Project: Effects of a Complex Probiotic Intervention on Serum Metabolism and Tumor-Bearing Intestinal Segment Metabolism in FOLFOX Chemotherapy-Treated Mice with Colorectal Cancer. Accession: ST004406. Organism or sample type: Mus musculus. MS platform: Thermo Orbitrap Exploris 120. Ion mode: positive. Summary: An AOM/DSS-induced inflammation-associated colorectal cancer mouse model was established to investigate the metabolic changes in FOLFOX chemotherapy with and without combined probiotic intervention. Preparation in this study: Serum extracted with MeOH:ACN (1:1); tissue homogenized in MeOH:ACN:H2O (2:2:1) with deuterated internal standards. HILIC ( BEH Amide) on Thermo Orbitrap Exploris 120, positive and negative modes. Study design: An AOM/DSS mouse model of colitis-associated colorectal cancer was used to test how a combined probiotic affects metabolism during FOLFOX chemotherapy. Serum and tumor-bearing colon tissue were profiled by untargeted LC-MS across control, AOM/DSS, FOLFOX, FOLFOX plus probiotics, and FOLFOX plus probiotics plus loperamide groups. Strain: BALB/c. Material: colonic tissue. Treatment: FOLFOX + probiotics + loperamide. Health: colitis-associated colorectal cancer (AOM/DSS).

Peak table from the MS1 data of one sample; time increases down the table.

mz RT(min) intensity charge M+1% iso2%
728.583 0.25 7.1e5 - - -
706.597 0.26 3.1e6 - - -
900.800 0.26 2.9e6 1 66 -
678.566 0.26 2.8e6 - - -
704.582 0.26 2.7e6 - - -
654.566 0.26 2.7e6 - - -
655.468 0.26 2.6e6 - - -
872.769 0.26 2.6e6 - - -
423.325 0.26 2.6e6 - - -
898.785 0.26 2.4e6 1 61 -
684.556 0.26 2.3e6 - - -
876.798 0.26 1.6e6 - - -
848.769 0.26 1.3e6 - - -
433.282 0.26 8.7e5 - - -
445.367 0.27 2.1e6 - - -
424.329 0.27 1.6e6 - - -
310.258 0.28 2.9e6 - - -
438.378 0.28 1.6e6 - - -
386.276 0.28 1.3e6 - - -
380.336 0.28 1.2e6 - - -
408.368 0.28 1.0e6 - - -
369.348 0.28 5.8e5 - - -
280.211 0.29 2.9e6 - - -
324.238 0.29 2.8e6 - - -
268.211 0.29 1.7e6 - - -
296.206 0.29 8.4e5 - - -
309.227 0.31 2.5e6 - - -
370.278 0.31 2.3e6 - - -
312.238 0.31 1.6e6 - - -
845.527 0.31 1.1e6 - - -
847.543 0.31 1.0e6 - - -
776.557 0.32 2.1e6 - - -
184.073 0.32 1.3e6 - - -
84.062 0.32 9.1e5 - - -
716.521 0.33 2.1e6 1 46 -
81.619 0.33 2.1e6 - - -
742.535 0.33 2.1e6 1 54 -
81.507 0.33 2.0e6 - - -
692.558 0.33 1.8e6 - - -
690.542 0.33 1.6e6 - - -
702.541 0.33 1.2e6 - - -
678.506 0.33 1.1e6 - - -
714.542 0.33 6.4e5 - - -
802.535 0.33 4.4e5 - - -
728.520 0.34 2.0e6 - - -
823.544 0.34 1.3e6 - - -
794.510 0.34 7.8e5 - - -
779.539 0.34 7.3e5 - - -
289.141 0.34 3.3e5 - - -
231.170 0.34 3.2e5 - - -
772.523 0.35 2.6e6 - - -
83.060 0.35 2.4e6 - - -
132.102 0.35 2.2e6 - - -
259.151 0.35 1.8e6 - - -
752.519 0.35 1.1e6 - - -
273.167 0.35 9.8e5 - - -
744.495 0.35 9.1e5 - - -
158.165 0.35 6.6e5 - - -
140.118 0.35 6.2e5 - - -
97.076 0.35 5.6e5 - - -
317.193 0.35 5.5e5 - - -
360.362 0.35 4.5e5 - - -
200.164 0.35 4.3e5 - - -
84.081 0.35 4.1e5 - - -
537.507 0.35 4.0e5 - - -
517.367 0.35 3.6e5 - - -
194.115 0.35 3.0e5 - - -
518.492 0.35 2.7e5 - - -
172.133 0.36 2.7e6 - - -
193.143 0.36 1.1e6 - - -
215.125 0.36 6.9e5 - - -
275.125 0.36 6.2e5 - - -
814.562 0.36 5.8e5 1 52 -
603.327 0.36 5.8e5 - - -
438.197 0.36 5.7e5 - - -
437.373 0.36 5.6e5 - - -
884.545 0.36 5.4e5 - - -
554.176 0.36 4.9e5 - - -
583.280 0.36 4.7e5 - - -
617.343 0.36 4.6e5 - - -
812.545 0.36 4.2e5 1 55 -
543.382 0.36 3.7e5 - - -
523.243 0.36 3.5e5 - - -
837.547 0.36 3.3e5 - - -
207.076 0.36 3.1e5 - - -
202.086 0.36 3.0e5 - - -
217.154 0.37 3.2e6 1 12 -
221.096 0.37 2.9e6 - - -
114.066 0.37 2.0e6 - - -
302.207 0.37 1.6e6 - - -
184.060 0.37 1.1e6 - - -
250.177 0.37 9.0e5 - - -
282.203 0.37 8.1e5 - - -
281.149 0.37 5.5e5 - - -
337.273 0.37 5.5e5 - - -
136.062 0.37 5.5e5 - - -
99.055 0.37 4.9e5 - - -
126.102 0.37 4.7e5 - - -
90.091 0.37 4.5e5 - - -
319.151 0.37 4.5e5 - - -
118.086 0.37 4.1e5 - - -
394.258 0.37 4.1e5 - - -
166.050 0.37 4.0e5 - - -
371.182 0.37 3.9e5 - - -
349.200 0.37 3.7e5 - - -
350.207 0.37 3.5e5 - - -
811.489 0.37 3.1e5 - - -
331.081 0.37 3.0e5 - - -
630.193 0.37 2.7e5 - - -
267.134 0.38 3.0e6 - - -
245.136 0.38 2.2e6 - - -
316.223 0.38 1.9e6 1 15 -
271.084 0.38 1.7e6 - - -
381.311 0.38 1.6e6 1 24 -
179.128 0.38 1.5e6 - - -
255.110 0.38 1.4e6 - - -
298.222 0.38 1.3e6 - - -
231.058 0.38 1.2e6 - - -
72.081 0.38 1.1e6 - - -
201.109 0.38 9.6e5 - - -
303.177 0.38 9.5e5 - - -
247.053 0.38 9.3e5 - - -
326.305 0.38 8.7e5 - - -
349.273 0.38 8.0e5 - - -
261.110 0.38 7.9e5 - - -
324.289 0.38 7.9e5 - - -
246.069 0.38 7.2e5 - - -
276.134 0.38 6.7e5 - - -
321.242 0.38 6.5e5 - - -
114.091 0.38 6.1e5 - - -
161.071 0.38 6.1e5 - - -
137.071 0.38 5.3e5 - - -
367.295 0.38 5.0e5 - - -
339.237 0.38 4.8e5 - - -
219.076 0.38 4.4e5 - - -
174.079 0.38 4.2e5 - - -
103.075 0.38 3.8e5 - - -
159.091 0.38 3.6e5 - - -
88.050 0.38 3.6e5 - - -
177.066 0.38 3.2e5 - - -
158.117 0.38 3.1e5 - - -
330.238 0.38 3.1e5 - - -
130.086 0.38 2.6e5 - - -
444.383 0.38 2.5e5 - - -
190.050 0.38 2.4e5 - - -
325.248 0.39 3.2e6 - - -
215.118 0.39 2.7e6 - - -
265.121 0.39 2.1e6 - - -
158.060 0.39 2.0e6 - - -
156.081 0.39 1.8e6 - - -
174.091 0.39 1.5e6 - - -
346.233 0.39 1.4e6 - - -
288.192 0.39 1.4e6 - - -
342.249 0.39 1.3e6 - - -
116.070 0.39 1.3e6 - - -
252.157 0.39 1.2e6 - - -
261.069 0.39 1.0e6 - - -
235.111 0.39 1.0e6 - - -
308.160 0.39 9.8e5 - - -
187.144 0.39 9.6e5 - - -
171.138 0.39 9.3e5 - - -
289.162 0.39 9.3e5 - - -
325.222 0.39 8.1e5 - - -
157.076 0.39 7.6e5 - - -
205.060 0.39 6.1e5 - - -
275.233 0.39 6.0e5 - - -
124.087 0.39 5.6e5 - - -
305.136 0.39 5.2e5 - - -
148.039 0.39 4.9e5 - - -
196.154 0.39 4.6e5 - - -
204.065 0.39 4.6e5 - - -
226.180 0.39 4.3e5 - - -
215.139 0.39 4.1e5 - - -
334.179 0.39 4.0e5 - - -
199.086 0.39 3.4e5 - - -
243.170 0.40 2.1e6 - - -
231.120 0.40 2.0e6 - - -
284.206 0.40 1.4e6 - - -
328.232 0.40 1.0e6 - - -
234.098 0.40 9.8e5 - - -
254.196 0.40 9.0e5 - - -
129.102 0.40 7.5e5 - - -
110.060 0.40 7.1e5 - - -
247.094 0.40 6.5e5 - - -
226.165 0.40 4.3e5 - - -
415.280 0.40 4.3e5 - - -
180.065 0.40 3.7e5 - - -
182.138 0.40 3.5e5 - - -
372.293 0.42 3.0e6 - - -
441.202 0.42 2.3e6 - - -
792.577 0.42 2.1e6 - - -
764.546 0.42 1.8e6 - - -
788.543 0.42 1.7e6 1 45 -
182.081 0.42 1.7e6 - - -
173.128 0.42 1.2e6 - - -
165.112 0.42 1.0e6 - - -
251.105 0.42 1.0e6 - - -
227.211 0.42 1.0e6 - - -
187.094 0.42 7.9e5 - - -
229.154 0.42 7.4e5 - - -
